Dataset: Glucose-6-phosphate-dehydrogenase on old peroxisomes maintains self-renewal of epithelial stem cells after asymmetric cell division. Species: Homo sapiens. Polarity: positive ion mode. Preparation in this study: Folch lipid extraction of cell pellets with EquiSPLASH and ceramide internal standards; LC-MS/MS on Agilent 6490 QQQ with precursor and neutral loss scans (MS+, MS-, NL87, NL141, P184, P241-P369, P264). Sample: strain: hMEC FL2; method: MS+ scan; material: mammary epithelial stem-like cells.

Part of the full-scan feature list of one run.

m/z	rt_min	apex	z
520.300	0.68	8.9e4	1
564.300	0.68	4.5e4	-
608.300	0.71	4.0e4	-
652.300	0.71	1.9e4	-
476.300	0.75	1.0e5	-
406.100	1.08	1.3e4	-
452.300	1.36	8.2e4	-
529.400	2.81	6.4e5	-
529.300	2.85	4.6e5	1
528.300	2.88	2.9e4	-
487.300	3.05	1.1e5	1
434.300	3.36	1.2e4	-
487.300	3.59	9.4e3	-
530.400	3.73	1.7e4	-
530.300	3.87	1.6e4	-
529.300	3.97	2.1e4	-
400.300	5.02	7.8e3	-
450.300	5.12	9.7e3	-
490.300	7.08	1.2e4	-
434.100	7.73	7.6e3	-
548.300	8.14	1.1e4	-
408.100	8.24	9.6e3	-
548.300	8.64	1.0e4	-
675.400	9.49	1.5e4	-
706.400	10.88	1.4e5	-
680.400	12.85	2.6e5	1
663.400	12.95	6.8e4	-
814.700	15.93	2.0e4	1
402.100	16.10	1.1e4	-
647.400	16.54	1.3e5	1
436.300	16.85	8.1e3	-
816.700	17.05	1.8e4	-
406.100	17.63	9.0e3	-
680.400	18.04	7.6e3	-
406.100	18.61	9.3e3	-
680.300	19.29	7.3e3	-
432.300	20.41	8.0e3	-
430.300	20.48	5.9e3	-
880.700	20.51	5.3e4	-
430.300	20.82	7.2e3	-
680.400	21.09	1.3e4	-
872.700	21.22	2.3e4	-
829.800	21.43	2.5e6	1
822.700	21.43	1.2e5	-
832.700	21.43	1.1e5	-
871.800	21.43	5.1e4	1
848.700	21.46	2.1e5	1
828.800	21.46	1.9e5	-
875.700	21.49	1.8e5	-
874.800	21.53	2.5e5	-
900.800	21.53	1.3e5	-
876.800	21.73	1.0e6	-
876.700	21.80	5.5e5	1
902.800	21.80	4.2e5	1
904.700	21.97	6.0e5	-
878.700	21.97	3.8e5	-
905.800	21.97	3.1e5	-
879.800	22.00	2.3e5	-
930.800	22.00	9.2e4	1
829.800	22.04	2.7e4	-
878.800	22.10	5.4e4	-
907.800	22.17	1.1e5	-
932.800	22.17	9.3e4	-
908.800	22.31	2.8e4	-
905.800	22.31	1.2e4	-
962.800	22.51	1.4e4	-
988.900	22.54	7.0e4	1
680.400	22.92	1.1e4	-
422.300	23.09	3.7e3	-
680.400	23.43	8.3e3	-
681.400	23.53	5.3e3	-
430.300	23.70	4.8e3	-
403.100	24.27	4.6e3	-
406.100	24.27	3.7e3	-
680.400	24.34	1.1e4	1
416.300	24.65	4.3e3	-
422.100	24.92	3.4e3	-
450.300	25.12	4.7e3	-
680.400	25.87	7.6e3	-
418.100	26.04	3.4e3	-
404.100	26.92	8.6e3	-
408.100	27.97	1.1e4	-
408.100	28.68	1.3e4	-
420.300	29.02	1.5e4	-
402.100	30.34	8.5e3	-
406.100	31.05	1.2e4	-
